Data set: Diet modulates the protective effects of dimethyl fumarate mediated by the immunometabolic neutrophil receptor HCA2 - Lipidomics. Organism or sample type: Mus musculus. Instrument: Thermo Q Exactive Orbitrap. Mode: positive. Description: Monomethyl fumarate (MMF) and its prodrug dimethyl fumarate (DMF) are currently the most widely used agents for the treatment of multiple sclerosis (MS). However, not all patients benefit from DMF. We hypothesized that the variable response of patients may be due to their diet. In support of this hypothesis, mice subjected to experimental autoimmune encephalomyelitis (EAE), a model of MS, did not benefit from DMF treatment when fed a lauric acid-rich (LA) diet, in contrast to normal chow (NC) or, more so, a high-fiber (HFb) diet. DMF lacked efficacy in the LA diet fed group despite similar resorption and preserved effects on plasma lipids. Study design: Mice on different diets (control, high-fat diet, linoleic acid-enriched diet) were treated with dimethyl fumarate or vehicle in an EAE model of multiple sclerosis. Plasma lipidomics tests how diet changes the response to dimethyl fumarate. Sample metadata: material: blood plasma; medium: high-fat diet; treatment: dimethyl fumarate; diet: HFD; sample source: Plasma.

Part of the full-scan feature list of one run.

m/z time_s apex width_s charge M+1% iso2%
547.471 1072 2.4e5 9 1 33 -
830.697 1076 1.1e6 27 1 53 17
683.594 1076 2.9e5 9 1 43 -
1391.237 1077 1.6e6 6 1 94 51
709.693 1077 2.4e5 10 1 44 -
672.686 1077 2.1e5 8 - - -
884.709 1077 1.9e5 16 1 66 -
650.644 1079 7.6e6 10 1 50 12
1322.263 1079 4.1e6 10 1 86 41
614.623 1079 1.8e6 10 1 46 10
688.599 1079 7.5e5 11 1 47 13
602.622 1079 2.6e5 8 1 31 -
740.613 1079 2.6e5 11 - - -
944.576 1079 2.2e5 8 - - -
264.268 1079 1.9e5 8 - - -
880.714 1080 1.0e6 20 1 63 35
1417.252 1080 4.8e5 9 1 104 53
917.796 1080 3.5e5 20 - - -
735.568 1080 2.3e5 18 - - -
708.697 1080 1.8e5 9 - - -
767.615 1082 2.5e6 10 1 50 13
762.660 1082 2.4e6 10 1 51 -
921.750 1082 1.4e6 47 1 56 -
895.736 1082 1.1e6 16 1 63 -
917.720 1082 1.0e6 18 1 66 -
601.518 1082 5.0e5 13 1 42 -
843.647 1082 4.9e5 23 1 55 -
891.704 1082 4.6e5 17 1 56 -
913.768 1082 3.7e5 17 - - -
913.688 1082 2.8e5 16 1 69 -
575.503 1082 2.6e5 12 1 37 -
869.719 1082 2.4e5 21 1 71 -
783.588 1082 2.2e5 6 - - -
887.673 1082 2.0e5 13 - - -
1443.269 1084 8.8e5 7 1 102 53
838.692 1084 5.3e5 23 1 60 18
958.750 1084 1.8e5 12 1 69 -
809.606 1085 1.3e6 10 - - -
599.503 1085 1.1e6 10 1 42 -
491.409 1085 7.8e5 9 1 37 -
657.579 1085 6.9e5 9 1 43 -
699.594 1085 6.2e5 12 1 53 12
843.732 1085 5.7e5 16 1 52 15
771.649 1085 5.7e5 9 1 54 20
817.606 1085 3.9e5 10 1 54 -
862.708 1085 2.7e5 9 1 57 -
812.654 1085 2.1e5 9 - - -
721.577 1087 5.3e5 12 1 47 13
711.569 1089 1.4e6 20 1 50 -
846.695 1089 1.1e6 20 1 56 17
1128.857 1089 2.3e5 15 1 82 -
867.648 1089 2.0e5 10 - - -
872.710 1090 1.3e6 20 1 54 17
1068.351 1094 6.3e5 9 1 105 100
1014.788 1095 2.6e5 13 1 80 -
919.736 1097 1.5e6 18 1 59 -
914.781 1097 1.3e6 17 1 61 -
1202.335 1097 8.7e5 8 1 115 -
888.765 1097 4.7e5 17 1 64 -
894.727 1097 3.6e5 17 - - -
966.756 1097 3.6e5 17 1 74 28
713.575 1097 2.1e5 22 - - -
914.724 1098 9.2e5 10 1 65 -
919.679 1098 8.4e5 12 1 66 -
962.781 1098 1.8e5 13 - - -
939.704 1100 3.7e6 10 1 59 20
934.749 1100 3.3e6 12 1 65 21
814.692 1100 1.5e6 14 - - -
819.647 1100 1.3e6 14 1 61 19
674.642 1100 1.2e6 10 1 46 11
652.660 1100 9.2e5 10 1 56 10
623.503 1100 4.8e5 12 1 41 14
955.678 1100 3.9e5 10 1 66 27
634.649 1100 2.3e5 8 1 44 -
622.649 1100 2.1e5 10 1 51 -
835.622 1100 1.8e5 10 - - -
846.730 1102 7.8e5 9 1 62 20
806.738 1102 3.1e5 9 1 59 -
1104.858 1102 2.2e5 14 1 88 37
864.707 1104 3.4e6 15 1 59 21
869.662 1104 2.9e6 15 1 62 19
833.583 1104 2.3e6 10 1 59 21
840.683 1104 1.0e6 9 1 69 25
881.759 1104 5.1e5 23 1 63 -
713.549 1104 4.7e5 9 1 50 18
885.636 1104 3.8e5 18 1 63 26
855.742 1104 3.4e5 14 1 46 13
890.778 1104 2.9e5 20 1 58 -
645.487 1104 2.9e5 9 1 57 -
671.503 1104 2.3e5 10 1 59 -
659.503 1104 2.0e5 9 1 48 -
763.602 1104 1.8e5 10 1 52 -
854.676 1105 1.3e6 9 1 59 13
1612.231 1105 1.1e6 9 1 116 77
853.681 1105 6.1e5 10 - - -
893.662 1105 5.2e5 14 1 44 -
888.707 1105 4.7e5 18 1 60 -
777.617 1105 3.7e5 10 1 58 -
603.440 1105 2.4e5 9 1 55 -
776.676 1105 2.1e5 23 1 45 -
938.724 1105 2.0e5 9 - - -
750.660 1105 1.9e5 14 1 53 -
941.805 1107 4.6e5 13 1 63 27
755.616 1107 2.2e5 14 1 47 -
781.632 1107 2.1e5 22 1 41 -
967.820 1109 7.7e5 20 1 75 23
898.723 1109 1.9e5 17 1 58 -
686.642 1111 1.2e6 12 1 47 12
990.789 1111 7.0e5 12 1 63 29
646.649 1111 5.5e5 10 1 47 -
1012.770 1111 4.4e5 12 1 65 -
1034.753 1111 3.2e5 12 1 69 -
913.690 1111 2.8e5 8 - - -
664.660 1111 2.5e5 12 1 48 -
1007.817 1111 1.8e5 16 1 65 -
908.735 1113 3.2e5 12 1 67 -
687.569 1114 6.8e5 14 1 44 16
802.692 1114 2.9e5 13 1 52 -
822.730 1114 2.7e5 9 1 49 -
807.647 1114 2.4e5 13 1 57 24
709.553 1114 2.2e5 9 1 55 -
911.652 1115 1.7e6 11 1 59 20
932.745 1115 2.9e5 9 1 50 -
569.456 1115 2.4e5 9 - - -
966.758 1117 1.3e6 11 1 76 -
971.710 1117 1.3e6 11 1 79 24
910.749 1117 1.1e6 16 1 57 -
915.701 1117 1.1e6 12 - - -
940.741 1117 4.3e5 12 1 68 -
945.695 1117 3.9e5 16 1 63 -
988.818 1117 3.7e5 9 1 64 -
987.683 1117 2.2e5 11 1 66 32
521.456 1119 3.6e6 10 1 38 10
960.765 1119 9.9e5 11 1 63 -
965.720 1119 7.5e5 12 - - -
1464.243 1119 4.7e5 8 1 117 54
1616.303 1119 2.1e5 6 1 103 -
993.839 1119 1.9e5 16 1 82 -
717.600 1121 5.2e6 9 1 47 12
712.645 1121 4.5e6 9 1 47 12
495.440 1121 1.4e6 9 1 39 8
759.591 1121 1.0e6 9 1 62 22
439.377 1121 9.3e5 9 1 29 -
1142.367 1121 5.2e5 9 1 104 99
1438.226 1121 4.5e5 8 1 113 -
914.723 1121 4.5e5 15 - - -
919.678 1121 4.1e5 15 1 77 -
1566.289 1121 3.8e5 9 1 121 -
733.575 1121 3.2e5 11 1 67 37
1540.276 1121 1.8e5 7 1 103 -
861.636 1124 1.2e6 11 1 55 24
1276.353 1124 9.0e5 9 1 119 -
685.552 1124 6.6e5 11 1 49 -
823.681 1124 3.3e5 12 1 72 23
549.487 1124 2.0e5 7 - - -
923.765 1125 6.6e5 31 1 65 22
897.750 1125 5.6e5 19 1 56 18
660.598 1125 2.4e5 20 - - -
685.610 1125 2.2e5 14 1 54 -
871.735 1125 1.9e5 19 1 69 -
1038.784 1125 1.8e5 32 - - -
1016.805 1126 3.1e5 16 1 69 -
884.734 1128 4.1e5 12 1 57 24
889.690 1128 3.8e5 10 - - -
1490.258 1128 2.4e5 9 1 92 -
1592.304 1128 2.4e5 8 1 88 -
863.674 1128 2.2e5 9 - - -
547.471 1130 2.1e6 10 1 36 -
785.605 1130 1.8e6 10 1 67 -
467.408 1130 1.4e6 13 1 35 -
1516.272 1130 8.0e5 9 1 121 53
806.695 1130 3.5e5 9 1 47 -
1618.316 1130 2.9e5 9 1 116 -
658.646 1130 2.7e5 9 - - -
837.618 1130 2.3e5 6 - - -
921.693 1131 3.6e6 27 1 68 -
811.620 1131 1.4e6 10 1 59 23
493.424 1131 1.2e6 12 1 34 -
1542.286 1131 1.2e6 7 1 104 61
633.578 1131 8.1e5 10 1 41 -
909.692 1131 7.7e5 10 1 56 -
1694.348 1131 7.4e5 10 1 108 -
636.664 1131 7.4e5 11 1 54 -
659.593 1131 4.9e5 18 - - -
937.667 1131 4.8e5 31 1 64 36
805.702 1131 3.6e5 9 - - -
1668.332 1131 2.0e5 16 1 76 -
747.649 1131 2.0e5 8 - - -
852.853 1131 1.9e5 85 - - -
1745.370 1131 1.8e5 10 - - -
465.393 1131 1.8e5 8 - - -
992.767 1134 8.2e6 11 1 74 29
916.737 1134 6.0e6 12 1 61 -
871.676 1134 5.4e6 19 1 61 -
997.723 1134 5.3e6 11 1 69 28
963.681 1134 2.3e6 12 1 71 29
491.408 1134 1.5e6 12 1 33 -
904.737 1134 1.1e6 12 1 62 25
575.502 1134 1.0e6 12 1 45 -
602.520 1134 7.9e5 12 - - -
1013.697 1134 7.5e5 8 - - -
984.776 1134 6.5e5 17 1 56 40
887.650 1134 5.0e5 21 1 63 -
1015.698 1134 3.8e5 14 1 64 -
1644.334 1134 3.6e5 7 1 114 -
773.665 1134 3.5e5 11 - - -
832.712 1134 3.5e5 30 1 43 -
983.779 1134 3.4e5 15 - - -
634.876 1134 1.9e5 102 - - -
569.456 1134 1.8e5 12 - - -
1720.362 1135 6.0e5 11 1 123 -
918.808 1135 3.4e5 31 - - -
954.751 1135 3.2e5 12 - - -
1823.410 1135 2.0e5 14 - - -
858.726 1138 3.7e6 12 1 42 19
857.731 1138 2.8e6 10 - - -
1615.378 1138 2.2e6 8 1 135 -
1746.378 1138 2.1e6 12 1 111 67
1568.302 1138 2.0e6 12 1 86 64
1594.317 1138 1.9e6 9 1 140 82
889.649 1138 1.6e6 12 1 56 16
1670.348 1138 1.1e6 12 1 109 106
1637.308 1138 8.0e5 8 - - -
1093.609 1138 6.7e5 10 1 70 -
1796.390 1138 6.1e5 6 1 97 -
875.711 1138 4.2e5 9 1 47 -
1156.886 1138 4.0e5 22 1 82 -
664.456 1138 3.6e5 39 - - -
896.740 1138 3.5e5 25 - - -
517.424 1138 3.3e5 12 - - -
906.638 1138 3.2e5 10 - - -
831.719 1138 3.1e5 17 - - -
603.532 1138 2.9e5 37 - - -
781.669 1138 2.9e5 10 - - -
660.664 1138 2.2e5 15 - - -
789.616 1138 1.8e5 15 - - -
844.736 1141 5.6e6 10 1 55 21
1696.364 1141 1.9e6 12 1 110 79
816.642 1141 1.9e6 10 1 59 -
1025.623 1141 9.8e5 12 1 49 -
913.665 1141 8.8e5 18 - - -
890.776 1141 6.4e5 21 1 81 -
816.809 1141 5.4e5 10 - - -
1018.821 1141 5.3e5 12 - - -
957.638 1141 3.5e5 10 - - -
934.759 1141 3.5e5 26 1 51 -
1042.816 1141 3.4e5 14 - - -
1161.597 1141 3.4e5 10 - - -
1107.625 1141 2.9e5 10 - - -
700.656 1141 2.8e5 12 - - -
1071.881 1141 2.6e5 25 1 90 -
617.512 1141 2.1e5 12 - - -
864.763 1141 2.0e5 12 - - -
936.762 1143 3.1e6 17 1 68 28
941.719 1143 2.2e6 10 - - -
1646.344 1143 3.9e5 18 1 102 -
1351.370 1146 1.4e6 11 1 109 81
1350.368 1146 1.0e6 11 - - -
1722.378 1148 3.1e6 9 1 125 61
1773.397 1148 1.6e6 9 - - -
726.659 1148 3.0e5 9 - - -
545.455 1148 2.7e5 25 - - -
444.929 1148 2.7e5 129 - - -
512.916 1148 2.1e5 83 - - -
1035.843 1148 1.8e5 18 - - -
939.681 1149 8.7e6 15 1 67 27
1824.425 1149 7.6e6 10 1 133 84
1874.440 1149 5.2e6 8 1 135 96
989.696 1149 4.6e6 13 1 64 59
597.486 1149 4.4e6 33 1 44 -
1018.781 1149 4.2e6 10 1 76 28
960.774 1149 3.7e6 13 1 58 -
623.501 1149 3.1e6 10 1 39 -
902.729 1149 2.5e6 10 1 33 -
930.751 1149 2.4e6 13 1 84 29
1023.738 1149 1.9e6 10 1 64 27
1010.789 1149 1.7e6 10 1 61 27
621.485 1149 1.5e6 10 1 39 -
841.708 1149 1.3e6 10 - - -
916.794 1149 1.2e6 25 1 54 -
919.660 1149 1.2e6 10 - - -
997.800 1149 1.2e6 10 1 46 -
935.706 1149 1.1e6 13 1 54 22
1819.471 1149 1.1e6 6 1 144 87
1009.795 1149 9.7e5 10 - - -
1869.488 1149 9.2e5 8 1 113 96
1127.669 1149 9.1e5 13 1 64 -
919.852 1149 9.0e5 8 - - -
1924.454 1149 8.8e5 8 1 188 -
1041.711 1149 8.0e5 10 1 47 -
1132.886 1149 7.9e5 18 1 79 57
1848.421 1149 5.0e5 13 1 115 -
919.633 1149 4.4e5 11 - - -
1263.643 1149 4.4e5 11 - - -
1158.899 1149 4.2e5 22 1 41 -
1195.656 1149 4.1e5 13 1 84 -
735.568 1149 3.9e5 17 1 75 -
981.666 1149 3.5e5 8 - - -
924.634 1149 3.2e5 8 - - -
1044.833 1149 3.1e5 18 1 68 -
1399.620 1149 2.9e5 11 - - -
1331.633 1149 2.9e5 13 - - -
580.904 1149 2.5e5 115 - - -
949.791 1149 2.1e5 13 - - -
959.779 1152 2.4e6 10 - - -
730.612 1152 4.9e5 8 1 65 -
752.674 1152 4.7e5 21 1 49 -
923.805 1152 4.7e5 13 - - -
1059.683 1152 3.2e5 8 - - -
498.900 1152 2.8e5 80 - - -
716.878 1152 2.4e5 41 - - -
1020.833 1154 2.6e5 15 - - -
850.690 1154 2.4e5 15 - - -
757.630 1154 2.3e5 17 - - -
634.875 1154 2.1e5 15 - - -
1106.870 1154 2.0e5 13 - - -
310.309 1154 1.8e5 15 - - -
847.676 1156 4.5e6 30 1 68 -
778.690 1156 1.5e6 15 1 74 22
1798.408 1156 1.0e6 15 1 133 -
913.669 1156 9.5e5 9 1 75 -
809.660 1156 7.6e5 9 - - -
876.702 1156 4.9e5 9 - - -
856.722 1156 4.1e5 19 - - -
572.474 1156 4.1e5 33 - - -
912.764 1159 2.7e6 16 1 59 -
917.717 1159 1.6e6 9 - - -
804.706 1159 1.2e6 19 1 63 -
783.645 1159 1.1e6 13 1 52 -
962.778 1159 1.0e6 17 1 61 -
889.666 1159 9.3e5 9 1 71 -
576.505 1159 2.9e5 9 - - -
687.567 1159 2.7e5 9 - - -
872.748 1159 2.4e5 9 - - -
864.653 1159 2.2e5 9 - - -
702.863 1159 1.9e5 97 - - -
886.747 1160 1.4e6 16 1 62 -
911.709 1160 5.4e5 17 - - -
1850.439 1163 3.0e6 12 1 133 95
1774.407 1163 1.6e6 30 1 96 -
956.764 1163 1.5e6 12 1 60 -
969.831 1163 1.4e6 12 1 49 -
830.722 1163 1.2e6 15 1 57 -
1770.458 1163 8.2e5 12 - - -
647.501 1165 8.2e6 10 1 40 -
1017.711 1165 7.2e6 13 1 66 22
985.793 1165 6.8e6 13 - - -
1153.683 1165 3.4e6 13 1 73 -
1034.699 1165 1.7e6 10 - - -
1221.668 1165 1.5e6 13 1 73 -
1926.474 1165 1.5e6 17 1 138 -
1425.389 1165 1.5e6 13 1 82 -
1289.662 1165 1.5e6 13 1 58 -
1893.432 1165 1.4e6 13 - - -
880.737 1165 1.3e6 20 1 40 -
1749.397 1165 1.3e6 26 - - -
1008.685 1165 1.2e6 13 1 53 -
1007.682 1165 1.0e6 10 - - -
1167.701 1165 1.0e6 10 - - -
1015.810 1165 9.7e5 13 - - -
975.807 1165 9.5e5 13 - - -
1358.653 1165 9.2e5 13 - - -
1000.830 1165 7.0e5 13 - - -
1047.882 1165 5.7e5 13 - - -
1014.810 1165 5.4e5 17 - - -
628.373 1165 4.2e5 17 - - -
999.737 1168 8.0e6 13 1 72 -
906.754 1168 2.2e6 31 - - -
950.626 1168 1.1e6 13 - - -
912.715 1168 4.7e5 17 - - -
811.601 1168 4.2e5 17 - - -
1826.440 1171 8.8e6 14 1 126 -
1800.424 1171 3.6e6 15 1 135 -
1821.487 1171 2.9e6 17 1 112 -
549.486 1171 2.9e6 11 - - -
852.712 1171 8.3e5 18 - - -
1795.469 1171 8.1e5 13 1 106 -
1016.713 1171 4.7e5 17 - - -
771.645 1173 9.7e6 11 1 43 -
740.674 1173 8.6e6 14 1 44 15
915.682 1173 4.4e6 11 1 67 -
745.630 1173 3.8e6 8 - - -
878.726 1173 2.5e6 32 - - -
369.350 1173 2.0e6 14 - - -
467.408 1173 1.8e6 11 - - -
370.353 1173 8.5e5 11 - - -
1852.455 1176 3.3e6 13 1 118 -
1674.380 1176 2.8e6 11 1 127 -
1903.471 1176 9.6e5 18 - - -
810.597 1176 6.6e5 38 - - -
1700.394 1179 9.8e6 13 1 105 68
1721.455 1179 9.6e6 16 1 122 65
1776.425 1179 9.0e6 13 1 106 -
941.697 1179 8.3e6 19 1 65 -
920.865 1179 7.9e6 13 - - -
920.692 1179 7.5e6 13 - - -
932.767 1179 6.9e6 16 1 71 -
801.695 1179 6.8e6 13 1 48 -
962.790 1179 5.1e6 13 1 58 27
1771.471 1179 4.3e6 10 1 119 -
